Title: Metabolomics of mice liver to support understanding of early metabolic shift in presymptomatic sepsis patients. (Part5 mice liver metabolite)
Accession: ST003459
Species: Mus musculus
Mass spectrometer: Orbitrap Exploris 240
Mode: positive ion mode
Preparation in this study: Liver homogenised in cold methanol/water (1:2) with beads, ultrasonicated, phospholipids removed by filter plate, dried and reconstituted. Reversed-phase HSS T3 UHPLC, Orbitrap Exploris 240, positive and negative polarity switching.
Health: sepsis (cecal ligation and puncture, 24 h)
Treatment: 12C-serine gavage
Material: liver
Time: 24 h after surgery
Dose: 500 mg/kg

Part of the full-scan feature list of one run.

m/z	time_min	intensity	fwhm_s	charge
522.289	6.56	4.8e6	3	3
782.932	6.56	2.0e6	3	2
231.170	6.57	2.5e6	3	-
432.281	6.58	2.7e6	3	1
251.139	6.58	2.6e6	3	1
304.166	6.58	2.4e6	3	1
467.238	6.60	2.5e6	3	2
329.150	6.60	1.7e6	3	-
243.170	6.60	1.6e6	3	1
383.723	6.60	1.6e6	3	2
245.186	6.61	2.3e7	3	1
267.168	6.61	2.7e6	3	1
797.000	6.61	2.2e6	3	-
636.347	6.61	1.9e6	3	2
522.340	6.61	1.8e6	3	2
796.800	6.61	1.8e6	3	-
797.201	6.61	1.7e6	3	-
607.369	6.61	1.7e6	3	3
274.176	6.62	1.6e6	3	-
561.299	6.63	9.1e6	3	1
561.049	6.63	7.8e6	3	2
747.729	6.63	4.6e6	3	3
561.800	6.63	3.1e6	3	-
233.150	6.63	2.5e6	3	-
401.287	6.63	1.9e6	3	1
495.329	6.63	1.9e6	3	1
474.288	6.64	1.7e6	3	2
578.358	6.65	3.0e6	3	3
476.307	6.66	2.3e6	3	1
599.980	6.66	2.3e6	3	3
853.476	6.66	1.8e6	3	2
328.223	6.66	1.7e6	3	1
238.099	6.67	1.7e7	3	1
483.762	6.67	4.2e6	3	2
316.223	6.67	3.2e6	3	1
444.255	6.68	4.1e6	3	2
715.924	6.68	3.1e6	3	2
245.186	6.69	3.2e7	3	1
217.155	6.69	6.6e6	3	1
430.244	6.69	3.9e6	3	1
267.168	6.69	3.7e6	3	1
263.139	6.69	3.2e6	3	1
267.134	6.69	2.4e6	3	1
489.365	6.69	2.1e6	3	-
428.204	6.69	1.8e6	3	-
564.803	6.69	1.8e6	3	2
86.096	6.69	1.8e6	3	-
564.552	6.69	1.6e6	3	2
360.195	6.71	8.0e6	3	1
659.860	6.71	7.3e6	3	2
221.111	6.71	3.9e6	3	-
332.218	6.71	3.5e6	3	1
224.084	6.71	2.2e6	3	-
670.851	6.71	1.8e6	3	2
297.127	6.71	1.8e6	3	-
247.165	6.73	2.2e6	3	-
520.333	6.73	1.8e6	3	-
318.181	6.74	1.8e6	3	-
251.139	6.76	5.4e6	3	1
588.018	6.76	2.7e6	3	3
720.377	6.76	2.1e6	3	2
518.291	6.76	1.8e6	3	2
279.170	6.77	1.6e7	3	1
508.729	6.77	1.3e7	3	2
566.352	6.77	2.6e6	3	2
519.720	6.77	2.0e6	3	2
301.152	6.77	1.8e6	3	-
281.150	6.78	2.5e6	3	-
550.002	6.78	2.5e6	3	3
564.360	6.78	1.6e6	3	-
359.164	6.78	1.6e6	3	-
666.868	6.80	4.0e6	3	2
401.276	6.80	2.3e6	3	-
277.157	6.82	3.0e6	3	1
330.239	6.82	2.7e6	3	1
559.984	6.83	3.3e6	3	3
318.181	6.83	2.5e6	3	1
495.821	6.84	2.2e6	3	2
279.170	6.85	1.7e7	4	1
170.117	6.85	3.8e6	3	1
301.152	6.85	2.3e6	4	1
210.110	6.85	2.3e6	3	-
854.476	6.85	2.1e6	3	2
569.986	6.85	1.8e6	3	3
514.335	6.87	2.1e6	3	-
172.133	6.88	1.7e6	5	1
582.659	6.89	1.6e6	3	3
159.065	6.90	4.3e6	3	1
359.229	6.90	3.9e6	3	1
236.113	6.90	3.5e6	3	1
381.211	6.90	1.8e6	3	-
267.132	6.90	1.7e6	3	-
456.718	6.91	2.2e6	4	2
456.282	6.91	2.0e6	3	-
245.186	6.93	1.6e7	3	1
313.155	6.93	4.4e6	3	1
217.107	6.93	4.3e6	3	1
267.168	6.93	1.6e6	3	-
784.754	6.93	1.6e6	3	3
502.786	6.94	4.3e6	3	2
318.181	6.94	3.3e6	3	1
342.239	6.95	6.5e6	3	1
492.237	6.95	3.5e6	3	2
537.293	6.95	3.3e6	3	2
733.085	6.95	2.1e6	3	3
530.830	6.96	3.3e6	3	2
539.645	6.96	1.6e6	3	3
279.170	6.97	9.3e6	3	1
768.953	6.97	3.5e6	3	2
681.355	6.97	3.1e6	3	3
768.702	6.97	1.9e6	3	2
763.326	7.00	4.8e6	3	-
826.852	7.00	4.6e6	3	-
763.403	7.00	4.3e6	3	-
763.480	7.00	4.1e6	3	-
826.769	7.00	3.9e6	3	-
763.249	7.00	3.5e6	3	-
763.557	7.00	3.1e6	3	-
827.101	7.00	2.8e6	3	-
618.349	7.00	2.6e6	3	2
763.172	7.00	2.6e6	3	-
826.686	7.00	2.6e6	3	3
827.185	7.00	2.2e6	3	-
618.099	7.00	2.1e6	3	2
763.633	7.00	2.1e6	3	-
901.929	7.00	2.0e6	3	-
901.838	7.00	2.0e6	3	-
902.020	7.00	2.0e6	3	-
344.255	7.00	1.8e6	3	1
708.946	7.00	1.7e6	3	-
708.874	7.00	1.6e6	3	-
537.838	7.00	1.6e6	3	2
709.017	7.00	1.6e6	3	-
318.181	7.01	1.7e6	3	-
585.373	7.02	3.5e6	3	1
783.685	7.02	2.7e6	3	2
627.150	7.02	2.1e6	3	-
627.350	7.02	1.8e6	3	-
563.810	7.04	1.8e6	3	2
636.091	7.05	6.7e6	3	2
635.840	7.05	5.0e6	3	2
277.158	7.05	4.7e6	3	1
847.451	7.05	2.5e6	3	3
787.441	7.05	1.6e6	3	-
787.189	7.05	1.6e6	3	2
629.953	7.05	1.5e6	3	-
376.226	7.08	2.0e6	5	1
540.304	7.09	1.2e7	3	2
822.486	7.09	1.0e7	3	2
822.736	7.09	9.6e6	3	1
658.391	7.09	5.7e6	3	-
822.235	7.09	5.6e6	3	1
658.190	7.09	5.4e6	3	-
657.989	7.09	3.4e6	3	-
658.591	7.09	3.4e6	3	-
616.388	7.09	2.3e6	3	3
840.245	7.09	2.0e6	3	2
658.792	7.09	1.9e6	3	-
633.232	7.10	3.0e6	3	1
611.250	7.10	2.3e6	3	-
259.202	7.12	1.5e7	5	1
544.317	7.12	7.3e6	3	1
241.204	7.12	2.0e6	3	-
753.412	7.12	1.8e6	3	2
717.761	7.14	3.1e6	3	-
717.594	7.14	2.9e6	3	3
861.112	7.14	2.2e6	3	-
281.184	7.14	2.2e6	5	1
718.095	7.14	1.7e6	3	-
861.312	7.14	1.6e6	3	-
352.160	7.15	2.3e7	3	1
275.113	7.15	1.1e7	3	1
357.116	7.15	3.9e6	3	1
159.065	7.15	2.1e6	5	-
750.406	7.17	2.6e6	3	-
675.467	7.17	2.1e6	4	-
675.667	7.17	1.9e6	3	-
750.295	7.17	1.9e6	3	3
675.567	7.17	1.8e6	4	-
675.367	7.17	1.7e6	3	2
209.201	7.18	6.5e6	3	1
358.270	7.18	6.5e6	3	1
380.252	7.18	2.5e6	3	-
799.628	7.19	5.6e6	4	1
799.461	7.19	4.1e6	3	3
799.962	7.19	3.8e6	3	-
959.552	7.19	2.4e6	3	-
685.539	7.19	2.4e6	4	-
685.683	7.19	2.3e6	3	-
959.351	7.19	2.0e6	4	-
685.396	7.19	1.9e6	3	-
799.293	7.19	1.9e6	3	1
685.826	7.19	1.8e6	3	-
959.752	7.19	1.6e6	3	-
959.151	7.19	1.6e6	4	1
840.479	7.20	2.1e6	3	-
840.227	7.20	2.0e6	3	2
672.384	7.20	2.0e6	3	-
672.584	7.20	1.7e6	3	-
251.185	7.21	2.6e6	5	1
293.186	7.22	9.4e6	3	1
218.211	7.22	4.2e6	3	-
315.168	7.22	1.8e6	3	-
827.979	7.24	4.9e6	3	3
183.078	7.24	4.1e6	3	-
827.812	7.24	3.4e6	3	3
709.840	7.24	3.1e6	3	-
709.983	7.24	2.8e6	3	-
709.697	7.24	2.3e6	3	-
710.127	7.24	2.2e6	3	-
327.170	7.24	2.0e6	3	-
830.315	7.26	3.5e6	3	3
830.148	7.26	2.2e6	3	3
356.255	7.26	1.9e6	3	-
711.986	7.26	1.8e6	3	-
711.843	7.26	1.8e6	3	-
638.877	7.26	1.6e6	3	2
161.096	7.28	3.7e6	3	-
211.094	7.29	1.9e6	3	-
231.207	7.29	1.8e6	3	-
367.238	7.30	2.3e6	3	-
163.133	7.32	1.4e7	3	-
107.070	7.32	6.1e6	3	-
89.060	7.32	4.2e6	3	-
227.125	7.32	1.9e6	3	-
172.133	7.32	1.9e6	3	-
171.149	7.38	2.3e7	3	1
322.210	7.39	3.6e6	3	-
300.228	7.39	3.2e6	3	-
254.173	7.39	2.2e6	3	-
255.207	7.39	2.0e6	3	-
200.164	7.40	4.9e6	3	-
774.673	7.41	3.3e6	3	-
774.548	7.41	3.0e6	3	-
774.798	7.41	2.8e6	3	-
885.340	7.41	2.5e6	3	-
885.197	7.41	2.4e6	3	-
688.711	7.41	2.2e6	3	-
774.926	7.41	2.0e6	3	-
885.483	7.41	1.9e6	3	-
804.938	7.42	2.0e6	3	-
805.064	7.42	1.8e6	3	-
796.527	7.44	1.6e6	5	-
758.237	7.47	2.1e6	3	-
202.078	7.49	2.7e6	13	-
771.037	7.50	9.9e6	3	-
770.836	7.50	8.5e6	4	-
771.238	7.50	6.4e6	3	-
642.531	7.50	6.1e6	3	3
642.698	7.50	5.8e6	3	-
771.439	7.50	4.3e6	3	-
770.635	7.50	3.5e6	3	1
643.033	7.50	3.0e6	3	-
642.364	7.50	2.6e6	3	-
187.126	7.55	1.0e7	3	-
240.079	7.56	2.8e6	3	-
214.090	7.57	4.7e6	3	-
364.197	7.59	7.3e6	3	1
369.152	7.59	4.1e6	3	-
287.149	7.59	2.1e6	3	-
214.180	7.59	1.9e6	3	-
246.243	7.66	5.6e6	3	-
683.546	7.66	4.2e6	3	-
820.053	7.66	3.7e6	3	-
683.880	7.66	2.4e6	3	-
87.044	7.66	2.3e6	3	-
820.454	7.66	2.2e6	3	-
683.212	7.66	1.7e6	3	-
683.379	7.67	3.4e6	3	3
820.253	7.67	3.0e6	3	-
819.853	7.67	2.9e6	3	-
332.161	7.68	2.3e6	3	-
305.196	7.68	1.7e6	3	-
259.238	7.71	1.7e6	2	-
226.180	7.72	1.3e7	3	1
244.191	7.72	5.4e6	3	-
266.173	7.72	3.8e6	3	-
251.128	7.72	1.6e6	4	-
228.196	7.76	6.9e7	3	1
282.204	7.76	2.3e7	3	1
250.178	7.76	2.1e7	4	1
211.169	7.76	6.1e6	3	1
193.159	7.76	5.8e6	3	1
175.148	7.76	3.5e6	3	-
298.178	7.76	1.7e6	3	-
163.112	7.77	9.0e6	3	1
229.180	7.77	2.4e6	4	-
266.152	7.77	2.0e6	4	-
87.080	7.79	2.1e7	9	-
223.064	7.83	4.0e7	3	-
263.056	7.83	7.1e6	3	-
224.063	7.83	5.4e6	3	-
225.061	7.83	4.1e6	3	-
448.218	7.83	2.0e6	3	-
87.080	7.85	2.7e7	3	-
158.154	7.87	4.6e6	3	1
327.008	7.89	1.6e7	3	1
331.002	7.89	5.4e6	3	1
251.000	7.89	4.9e6	3	-
252.997	7.89	3.3e6	3	-
87.080	7.90	2.8e7	3	-
393.286	7.91	7.4e6	3	1
376.260	7.91	2.3e6	3	-
73.065	7.97	8.3e6	51	-
87.080	7.98	3.0e7	6	-
239.162	7.98	5.9e6	3	1
83.085	7.98	5.6e6	3	-
199.169	7.98	4.4e6	3	1
338.342	8.01	1.0e7	20	1
360.324	8.01	3.1e6	20	-
274.274	8.03	3.2e7	3	1
72.081	8.03	5.5e6	44	-
87.080	8.06	3.0e7	9	1
415.212	8.08	2.0e7	3	1
432.238	8.08	1.2e7	3	1
249.206	8.09	1.5e6	4	1
287.269	8.13	9.5e6	3	1
288.290	8.14	3.8e6	3	1
231.159	8.14	2.9e6	3	1
227.164	8.14	2.0e6	3	1
171.102	8.14	1.9e6	3	1
256.227	8.16	2.8e6	4	1
191.143	8.16	1.6e6	3	-
87.080	8.17	2.8e7	3	-
172.170	8.17	1.9e6	3	-
87.080	8.21	2.7e7	3	-
279.102	8.22	1.4e7	3	1
251.070	8.22	3.3e6	3	1
325.144	8.26	5.6e6	3	1
557.349	8.27	1.9e6	3	2
535.336	8.27	1.7e6	3	-
223.064	8.28	9.1e6	3	-
101.096	8.28	6.3e6	20	-
297.082	8.28	4.0e6	3	-
315.093	8.28	1.8e6	3	1
601.375	8.34	2.5e6	3	2
623.388	8.34	2.0e6	4	2
87.080	8.35	2.7e7	5	-
101.096	8.35	5.9e6	7	-
535.335	8.35	3.8e6	3	2
557.348	8.35	3.8e6	3	2
579.362	8.35	3.1e6	3	2
513.322	8.36	3.6e6	4	2
491.309	8.36	3.1e6	3	2
327.078	8.36	2.6e6	3	1
469.296	8.37	3.2e6	3	2
447.283	8.37	2.2e6	4	2
700.427	8.38	2.2e6	3	1
744.453	8.38	2.2e6	3	1
788.479	8.38	1.6e6	3	1
656.401	8.39	1.9e6	3	1
612.375	8.39	1.6e6	4	1
309.206	8.40	1.7e6	3	1
345.275	8.41	3.1e6	3	1
101.096	8.44	5.3e6	7	-
239.164	8.44	1.7e6	3	1
324.275	8.48	3.2e6	3	1
87.080	8.50	2.5e7	7	-
343.296	8.50	4.0e6	3	1
299.162	8.53	3.7e6	3	1
161.096	8.53	3.2e6	3	1
277.180	8.53	2.5e6	3	1
354.285	8.53	2.1e6	4	1
203.107	8.53	1.8e6	3	1
302.305	8.63	4.2e6	3	1
245.175	8.67	6.6e6	3	1
115.039	8.67	4.8e6	3	1
171.102	8.67	3.1e6	3	1
249.185	8.77	3.5e6	3	1
430.346	8.81	2.3e8	3	1
842.659	8.81	9.3e7	3	1
87.080	8.81	3.0e7	5	-
377.299	8.81	2.5e7	4	1
825.633	8.81	2.3e7	3	1
847.615	8.81	1.4e7	3	1
435.302	8.81	1.0e7	5	1
73.065	8.81	7.4e6	76	-
359.288	8.81	7.2e6	3	1
395.309	8.81	5.5e6	3	1
101.096	8.81	5.5e6	10	-
358.282	8.81	4.6e6	4	-
93.630	8.81	4.1e6	3	-
93.741	8.81	2.1e6	3	-
540.269	8.81	1.7e6	3	1
202.078	8.82	3.2e6	4	1
429.340	8.82	2.0e6	4	-
315.301	8.82	1.8e6	3	-
841.653	8.82	1.6e6	3	-
783.552	8.83	1.8e6	3	1
331.248	8.84	1.2e7	3	1
371.240	8.85	1.6e7	3	1
313.143	8.85	7.7e6	3	1
205.086	8.86	5.1e6	5	1
91.054	8.86	3.6e6	3	1
149.023	8.87	7.4e6	3	1
163.039	8.87	1.8e6	4	-
279.159	8.89	6.4e6	4	1
244.227	8.89	5.9e6	4	1
259.190	8.93	5.0e6	3	1
361.222	8.93	1.7e6	3	1
